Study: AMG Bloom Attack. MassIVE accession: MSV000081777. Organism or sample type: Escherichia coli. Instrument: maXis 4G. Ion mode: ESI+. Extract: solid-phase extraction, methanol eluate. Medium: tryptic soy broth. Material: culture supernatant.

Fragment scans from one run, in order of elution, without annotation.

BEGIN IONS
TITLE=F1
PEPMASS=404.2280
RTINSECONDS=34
244.1281 999
110.0699 314
331.1930 201
147.0741 200
317.1964 167
404.2287 161
227.1012 156
155.0948 137
138.0660 116
266.1230 98
168.1124 95
246.1356 90
231.1225 87
83.0602 82
130.0504 82
111.0728 79
245.1322 68
254.0498 68
193.0939 66
324.1907 66
275.0865 64
288.1036 63
END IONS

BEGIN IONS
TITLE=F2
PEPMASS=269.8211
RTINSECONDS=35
110.0720 999
84.0789 628
86.0943 628
84.0436 548
130.0441 411
226.1279 338
231.1271 306
181.1018 218
260.1558 218
263.7981 205
86.0766 201
227.1066 201
248.1476 193
141.0645 185
156.0769 181
244.1346 181
158.0893 173
115.0810 169
213.1290 169
101.1011 165
166.0649 165
203.1148 165
END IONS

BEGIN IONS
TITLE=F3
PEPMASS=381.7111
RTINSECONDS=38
136.0751 999
129.1025 304
215.1394 226
240.1322 113
181.0973 112
91.0536 104
239.1505 96
147.0435 94
84.0810 86
119.0481 78
84.0435 67
292.1286 53
137.0776 52
291.1765 48
343.2370 47
101.0710 43
275.1020 38
257.1606 35
373.1979 32
381.7087 32
129.0673 31
368.1945 30
END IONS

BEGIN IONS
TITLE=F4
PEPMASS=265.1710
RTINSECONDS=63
187.1092 999
129.1003 873
158.1422 351
230.1510 284
155.1178 221
130.0640 197
166.0949 178
244.1668 170
116.0652 150
120.0872 134
157.1328 134
84.0434 130
85.0794 130
156.0805 130
87.0991 126
162.0957 126
199.1313 126
245.1735 126
110.0702 122
146.0639 111
128.1073 107
175.1144 107
END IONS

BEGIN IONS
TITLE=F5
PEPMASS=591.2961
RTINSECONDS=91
591.2993 999
332.1461 596
223.1548 236
178.1332 153
240.1479 151
205.1022 137
218.0930 133
411.7269 131
416.7157 131
353.0546 125
582.7941 123
251.1503 115
425.7299 107
129.0998 103
155.0835 101
460.2588 99
84.0783 91
138.0724 91
157.0984 91
246.1018 85
294.1956 83
356.1764 83
END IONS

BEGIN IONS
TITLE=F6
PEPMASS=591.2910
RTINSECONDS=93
591.2897 999
332.1465 678
331.1351 676
223.1551 569
178.1299 280
129.1007 209
110.0718 190
333.1540 175
136.0692 144
251.1462 123
582.7876 119
475.2514 115
425.2262 113
582.2928 111
370.6500 106
235.0973 100
425.7220 94
352.0197 92
474.7649 90
222.0977 85
84.0793 83
267.1056 83
END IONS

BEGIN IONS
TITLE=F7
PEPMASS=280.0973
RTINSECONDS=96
280.0984 999
261.1226 252
107.0489 222
197.1304 154
136.0750 147
271.1046 144
211.0303 115
112.0872 78
199.0399 76
91.0495 73
115.0874 73
151.9917 73
188.1091 73
163.0087 71
244.0854 71
263.1357 69
155.0834 66
149.0778 64
206.0623 64
213.0277 64
222.9832 64
244.1691 64
END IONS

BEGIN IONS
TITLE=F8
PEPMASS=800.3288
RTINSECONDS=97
280.0962 999
410.1552 406
335.0917 382
363.0860 290
317.0805 229
410.6563 184
283.1097 123
261.1231 122
299.0695 87
345.0745 81
336.0943 72
559.1889 56
411.1581 41
281.0985 40
364.0914 39
318.0792 28
605.1897 27
262.1205 25
335.0281 25
136.0725 24
358.1098 22
560.1915 20
END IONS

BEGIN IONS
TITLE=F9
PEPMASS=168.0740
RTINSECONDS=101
84.9583 999
139.1220 342
102.9710 220
154.0612 220
138.1428 169
145.0650 169
149.1094 145
138.0785 141
144.0086 141
97.0752 136
124.1105 131
103.0291 127
131.0604 127
166.0729 127
138.9853 122
140.1136 108
116.0060 103
146.0335 98
150.0526 89
157.0175 89
153.0686 84
156.1514 84
END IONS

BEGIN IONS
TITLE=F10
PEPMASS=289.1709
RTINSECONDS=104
84.0811 999
136.0755 965
129.1011 724
279.1342 619
183.1485 497
181.1323 465
182.1255 317
281.1964 299
120.0824 285
182.0808 270
165.0583 233
183.1124 233
282.1853 209
155.1265 164
143.1220 159
271.2121 145
264.1716 127
172.1465 116
110.0736 111
269.1960 111
84.0418 108
182.0602 106
END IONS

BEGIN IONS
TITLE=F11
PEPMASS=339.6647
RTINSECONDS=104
322.1151 999
235.0840 833
190.0598 699
304.1034 583
244.1292 541
315.0648 504
147.0741 467
193.0702 402
227.1051 379
316.0649 365
217.0728 305
165.0762 296
130.0453 278
86.0952 259
161.0710 245
211.1435 194
130.0728 190
131.0509 185
195.1138 185
204.1054 176
110.0701 171
187.0089 171
END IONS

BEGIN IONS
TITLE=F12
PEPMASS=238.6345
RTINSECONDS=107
214.1294 999
127.0843 216
129.1048 131
201.0088 131
229.0909 131
117.0553 127
123.0799 116
111.0733 112
156.0672 112
118.9187 89
147.1138 89
167.9214 89
168.9845 89
178.1094 89
183.0520 89
194.1176 89
201.0559 85
215.0722 85
201.9231 81
82.0641 77
112.0799 73
142.9967 69
END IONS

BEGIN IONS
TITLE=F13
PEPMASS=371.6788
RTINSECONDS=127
136.0748 999
320.1702 140
292.1783 79
119.0468 71
233.1303 70
239.1014 66
157.1093 65
137.0796 62
76.0391 59
112.0870 56
91.0534 52
275.1505 46
209.1150 45
129.1015 43
86.0949 43
252.1414 43
133.0581 36
136.0439 28
293.1700 28
223.0737 28
141.1019 21
240.1062 21
END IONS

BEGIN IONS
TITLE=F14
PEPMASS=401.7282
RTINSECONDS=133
244.1302 999
84.0804 316
147.0767 288
299.2087 232
136.0758 183
227.1036 151
129.1023 120
396.2614 115
261.1241 109
245.1323 103
130.0495 94
233.1281 80
281.1986 78
181.1340 65
183.1492 62
115.0867 40
101.1074 40
200.1405 37
282.1842 36
155.1184 35
182.1298 32
84.0443 32
END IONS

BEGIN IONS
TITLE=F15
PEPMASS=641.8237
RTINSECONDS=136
314.1725 999
641.8233 544
217.1199 469
269.1078 416
110.0709 248
397.1656 227
235.1199 202
485.2422 191
266.1258 168
166.0613 147
315.1750 125
363.1805 122
380.1706 116
485.7399 112
533.7688 106
534.2722 101
207.1241 83
155.0934 80
270.1113 67
252.0797 57
302.1469 54
346.1539 54
END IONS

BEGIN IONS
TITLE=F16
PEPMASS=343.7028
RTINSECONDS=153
229.1550 999
214.1297 453
142.0970 376
169.1080 245
186.1349 223
112.0859 217
127.0859 193
156.0945 176
155.0807 126
120.0804 122
197.1039 117
311.1826 103
230.1583 88
157.1078 75
217.1334 75
86.0954 49
183.1488 43
215.1325 41
154.0967 40
113.0712 33
115.0862 28
140.0811 27
END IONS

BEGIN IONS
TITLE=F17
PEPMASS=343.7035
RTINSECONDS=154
229.1550 999
142.0975 386
214.1304 382
169.1083 173
156.0950 163
112.0867 148
186.1351 125
311.1832 112
230.1580 103
120.0802 92
127.0859 87
197.1035 74
155.0818 71
183.1494 60
157.1085 59
217.1342 47
215.1321 31
216.1343 29
140.0813 29
310.2014 26
86.0957 26
113.0714 21
END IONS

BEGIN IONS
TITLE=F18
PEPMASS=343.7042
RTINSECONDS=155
229.1550 999
214.1313 473
142.0975 442
169.1082 279
112.0863 249
186.1358 248
156.0943 221
127.0860 158
120.0802 157
197.1046 125
311.1859 124
155.0814 121
230.1570 109
157.1082 91
217.1320 78
183.1476 60
86.0963 56
154.0975 45
140.0813 44
170.1113 39
215.1340 38
113.0702 36
END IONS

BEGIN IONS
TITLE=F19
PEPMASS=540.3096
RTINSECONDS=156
215.1399 999
200.1399 703
86.0959 213
155.1184 154
183.1501 152
228.1352 148
216.1422 108
417.7400 100
141.1021 98
183.1130 90
211.1452 88
308.1967 87
409.2449 75
201.1407 74
316.1873 62
195.1126 62
418.2413 53
294.1802 50
537.3041 49
126.0550 46
391.2368 44
312.1926 36
END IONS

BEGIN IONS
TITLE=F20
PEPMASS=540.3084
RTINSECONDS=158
215.1388 999
200.1393 510
86.0959 232
228.1345 154
155.1181 142
183.1501 124
308.1955 99
211.1434 88
183.1127 88
417.7395 82
141.1015 74
201.1246 72
216.1433 72
316.1869 68
195.1126 63
537.3045 62
84.0440 52
409.2418 51
294.1812 48
126.0539 41
312.1929 40
418.2456 38
END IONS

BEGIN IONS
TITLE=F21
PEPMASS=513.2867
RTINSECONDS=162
245.1139 999
171.1488 310
120.0802 243
217.1337 230
199.1438 146
455.2659 145
342.1812 129
246.1170 106
84.0438 95
195.1129 90
126.0542 82
86.0956 61
227.1024 55
472.2908 53
98.0594 51
167.1178 50
101.0701 44
456.2687 43
292.1640 36
427.2710 36
209.0920 33
148.0598 32
END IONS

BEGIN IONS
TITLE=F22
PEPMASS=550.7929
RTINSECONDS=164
230.1139 999
136.0754 396
155.0809 226
235.1449 187
365.2187 174
217.1340 159
337.2231 150
183.1493 110
231.1173 99
213.0873 91
263.1391 88
245.1290 84
120.0811 68
127.0852 54
252.1337 50
399.2031 48
133.0604 46
360.1938 40
366.2224 35
116.0710 35
240.1708 35
137.0774 34
END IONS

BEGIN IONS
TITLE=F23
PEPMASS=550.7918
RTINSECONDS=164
230.1132 999
136.0750 258
155.0812 175
365.2183 165
235.1441 161
337.2229 138
231.1156 125
217.1336 124
183.1488 103
245.1282 88
263.1401 85
213.0872 81
252.1339 50
116.0697 46
366.2210 45
120.0806 42
399.2043 38
133.0595 37
127.0850 37
360.1945 36
86.0957 36
240.1692 29
END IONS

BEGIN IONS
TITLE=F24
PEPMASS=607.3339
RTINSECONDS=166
230.1131 999
136.0758 220
155.0804 135
183.1491 135
213.1600 130
217.1334 127
185.1664 116
231.1168 109
337.2231 95
86.0965 92
365.2175 90
245.1286 88
213.0870 76
594.3260 71
252.1354 60
211.1454 56
127.0854 53
133.0604 51
120.0800 50
376.2255 46
116.0684 37
240.1695 35
END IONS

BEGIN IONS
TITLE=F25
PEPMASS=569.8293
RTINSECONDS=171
245.1143 999
229.1547 480
120.0797 437
171.1469 398
86.0953 388
217.1333 343
230.1126 297
358.2015 295
215.1372 282
474.7496 282
116.0678 237
185.1645 223
342.1795 222
199.1085 206
199.1464 204
213.1580 200
227.1036 195
292.1653 186
360.1870 166
475.2419 164
84.0432 159
136.0746 153
END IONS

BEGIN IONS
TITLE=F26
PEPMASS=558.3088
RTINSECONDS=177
236.1396 999
151.0494 733
219.1122 549
215.1405 428
163.0504 372
86.0959 370
152.0332 338
264.1353 334
229.1522 197
134.0224 180
237.1419 149
152.0540 119
126.0553 117
211.1412 109
177.1033 106
183.1455 104
265.1427 96
120.0803 95
148.1089 93
200.1413 90
133.0381 87
308.2010 87
END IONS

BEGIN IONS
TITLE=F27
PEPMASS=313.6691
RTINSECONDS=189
178.0617 999
273.1364 753
116.0723 542
301.1295 420
206.0547 304
188.0445 186
86.0980 179
274.1420 163
179.0663 102
221.1079 97
302.1369 93
160.0553 88
187.0559 82
120.0825 79
117.0653 77
205.0819 75
118.0335 70
211.1420 67
255.1222 63
207.0587 60
125.1012 56
185.0681 54
END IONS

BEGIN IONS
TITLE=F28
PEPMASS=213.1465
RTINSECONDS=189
213.1478 999
86.0946 120
140.1455 117
131.9298 104
82.0701 93
107.0504 82
189.0826 80
87.0996 77
177.1253 74
207.0371 74
109.0438 61
108.0444 56
156.1620 53
195.9821 50
127.0408 48
98.0550 45
183.0439 45
149.9346 40
100.0355 35
211.1326 32
END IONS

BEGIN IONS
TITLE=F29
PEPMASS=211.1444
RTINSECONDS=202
211.1461 999
86.0956 234
183.1530 167
154.0762 110
193.0768 96
176.0043 92
114.0877 84
169.0773 73
168.0408 63
147.9869 61
167.1569 59
86.0777 51
113.0367 49
168.1170 49
82.0282 45
168.1460 45
168.9497 45
184.0875 45
173.0585 43
110.0701 41
125.9769 41
167.0544 41
END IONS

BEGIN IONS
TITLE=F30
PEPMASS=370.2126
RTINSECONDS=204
273.1347 999
229.1520 723
301.1296 644
178.0598 495
206.0567 276
86.0959 240
302.1268 190
211.1464 131
212.1441 115
230.1559 95
323.0873 95
160.0506 93
274.1312 72
272.0201 70
303.1116 68
101.0598 66
348.0631 63
222.1481 61
305.0331 61
335.2786 61
219.0107 56
273.0798 56
END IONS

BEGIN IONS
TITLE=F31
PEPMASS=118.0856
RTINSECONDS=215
118.0863 999
END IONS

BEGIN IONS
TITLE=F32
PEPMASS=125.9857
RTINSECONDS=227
84.9600 999
82.0658 230
103.0270 152
102.9712 135
107.0239 113
108.0431 113
97.0737 89
98.0616 81
81.0359 74
81.0676 74
93.9561 74
109.0223 74
110.0599 50
85.9586 39
END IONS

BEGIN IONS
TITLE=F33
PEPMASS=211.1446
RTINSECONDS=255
211.1463 999
98.0591 209
86.0933 186
155.1106 73
182.1291 71
114.0894 69
193.9447 69
205.9830 61
183.1433 56
155.1496 54
127.0856 50
138.1220 48
156.1547 48
197.1308 48
102.9597 46
176.1038 46
154.0632 44
168.0798 40
126.0391 38
149.9449 33
168.0164 33
183.1046 33
END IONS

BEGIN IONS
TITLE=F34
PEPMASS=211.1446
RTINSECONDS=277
211.1475 999
86.0935 123
138.1228 89
168.9463 87
153.0887 64
141.0683 62
167.1588 62
155.0565 56
183.1535 56
154.0665 54
188.9779 54
185.0734 46
194.9463 46
84.9592 44
172.9981 42
98.0573 40
194.1175 39
206.9750 39
192.1025 37
169.9475 35
175.0804 35
148.0971 31
END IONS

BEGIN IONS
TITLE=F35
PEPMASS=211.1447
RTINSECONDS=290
211.1461 999
98.0598 139
86.0965 113
183.1519 102
153.1423 86
184.1186 74
160.9668 55
168.0794 55
154.0750 53
84.9602 51
113.8390 51
138.1275 51
97.0926 49
113.0650 46
113.0379 39
165.9523 39
197.9662 39
END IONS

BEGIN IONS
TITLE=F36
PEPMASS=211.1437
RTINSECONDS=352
211.1461 999
86.0945 233
138.1308 137
170.0009 106
122.0832 100
138.0517 93
168.1448 93
98.0601 72
154.0745 68
168.9499 59
139.9421 34
END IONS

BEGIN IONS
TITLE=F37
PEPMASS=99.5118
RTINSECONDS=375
97.0084 999
88.0213 139
98.0075 98
END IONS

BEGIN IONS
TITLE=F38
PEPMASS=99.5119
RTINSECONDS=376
97.0099 999
99.5113 228
97.5081 152
88.5057 140
97.9919 104
95.5089 100
88.0048 84
END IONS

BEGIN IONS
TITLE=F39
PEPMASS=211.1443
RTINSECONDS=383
211.1467 999
183.1472 198
86.0947 149
126.0544 132
154.0624 125
114.0893 76
98.0594 59
END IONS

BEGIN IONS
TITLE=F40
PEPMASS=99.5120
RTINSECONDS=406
97.0093 999
88.0042 358
98.0076 251
96.7251 100
97.2778 66
END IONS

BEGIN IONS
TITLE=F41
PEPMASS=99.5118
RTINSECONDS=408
97.0082 999
88.0042 383
83.9940 208
98.0098 124
END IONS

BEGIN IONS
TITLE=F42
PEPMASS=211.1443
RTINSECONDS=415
211.1466 999
183.1458 130
86.0950 121
84.0809 87
182.9188 76
110.0710 73
99.0599 68
154.0517 54
149.0600 51
168.0101 51
194.1004 45
END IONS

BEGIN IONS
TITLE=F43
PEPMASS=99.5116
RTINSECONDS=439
97.0091 999
88.0038 396
98.0095 227
79.0039 196
END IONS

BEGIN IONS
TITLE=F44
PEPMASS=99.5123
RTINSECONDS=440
97.0102 999
98.0099 174
92.9445 122
79.9958 95
84.9523 55
END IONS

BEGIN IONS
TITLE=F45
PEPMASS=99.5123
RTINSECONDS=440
97.0092 999
98.0066 111
88.0030 101
END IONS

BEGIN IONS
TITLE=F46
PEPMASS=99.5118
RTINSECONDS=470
97.0082 999
88.0037 98
95.1412 65
END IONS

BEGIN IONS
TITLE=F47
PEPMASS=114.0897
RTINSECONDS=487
114.0892 999
108.0087 356
74.9368 272
99.0057 244
109.0126 136
100.0041 131
102.9531 131
92.9470 103
100.8783 52
END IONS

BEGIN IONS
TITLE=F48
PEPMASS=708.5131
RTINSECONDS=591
663.4560 999
664.4578 411
495.2669 334
607.3908 258
439.2034 187
327.0771 129
551.3268 115
496.2703 99
665.4625 96
383.1411 92
608.3955 88
708.5146 72
440.2075 70
251.0494 51
147.1177 29
552.3335 23
END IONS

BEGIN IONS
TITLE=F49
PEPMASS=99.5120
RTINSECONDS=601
97.0090 999
88.0046 209
98.0064 122
96.0096 82
89.0018 78
87.0040 62
78.9978 50
84.0209 25
END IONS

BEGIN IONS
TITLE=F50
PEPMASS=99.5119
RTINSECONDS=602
97.0096 999
96.0087 437
88.0033 419
87.0032 314
98.0067 141
74.9364 68
94.9434 43
90.9472 41
89.0004 37
97.1201 31
78.9974 30
83.9963 30
84.9436 28
88.9525 24
END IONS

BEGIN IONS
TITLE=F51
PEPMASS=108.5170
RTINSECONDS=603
96.0087 999
87.0034 943
95.0112 191
105.0144 175
97.0093 75
86.0055 72
77.9976 66
98.0132 55
106.0154 53
95.0317 39
99.0137 26
90.9437 26
94.0132 22
89.9395 21
END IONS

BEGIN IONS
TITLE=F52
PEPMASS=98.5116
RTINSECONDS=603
96.0085 999
87.0017 568
97.0085 299
88.0033 230
78.0004 127
90.9481 69
85.9971 67
88.9979 60
END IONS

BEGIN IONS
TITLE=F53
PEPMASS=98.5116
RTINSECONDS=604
87.0034 999
96.0089 959
97.0092 151
86.0046 74
88.0028 72
77.9982 64
95.0102 41
89.9677 29
END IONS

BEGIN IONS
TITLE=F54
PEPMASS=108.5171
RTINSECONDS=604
87.0044 999
96.0086 726
95.0112 165
105.0155 143
86.0056 94
104.0175 42
86.9758 33
106.0126 31
99.9490 30
77.9985 27
88.0035 21
END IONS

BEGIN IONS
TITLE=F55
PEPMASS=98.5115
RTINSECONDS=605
87.0039 999
96.0090 829
95.0121 98
97.0106 90
90.9473 74
86.0071 54
77.9978 35
88.0194 29
88.9891 21
END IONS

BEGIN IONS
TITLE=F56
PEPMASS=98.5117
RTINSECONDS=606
96.0090 999
87.0040 956
77.9987 98
86.0060 83
97.0093 80
95.0102 24
END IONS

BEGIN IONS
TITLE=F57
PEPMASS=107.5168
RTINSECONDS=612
95.0108 999
96.0089 453
86.0087 446
87.0039 363
98.0158 156
88.9505 97
90.8987 70
101.9399 67
END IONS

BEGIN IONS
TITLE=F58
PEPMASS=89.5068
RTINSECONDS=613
87.0036 999
86.0071 62
77.9997 45
84.0028 22
END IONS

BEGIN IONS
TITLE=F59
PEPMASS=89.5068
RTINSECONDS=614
87.0038 999
77.9991 63
86.0067 31
END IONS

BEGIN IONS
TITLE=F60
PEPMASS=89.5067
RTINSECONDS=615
87.0035 999
86.0044 46
77.9975 31
END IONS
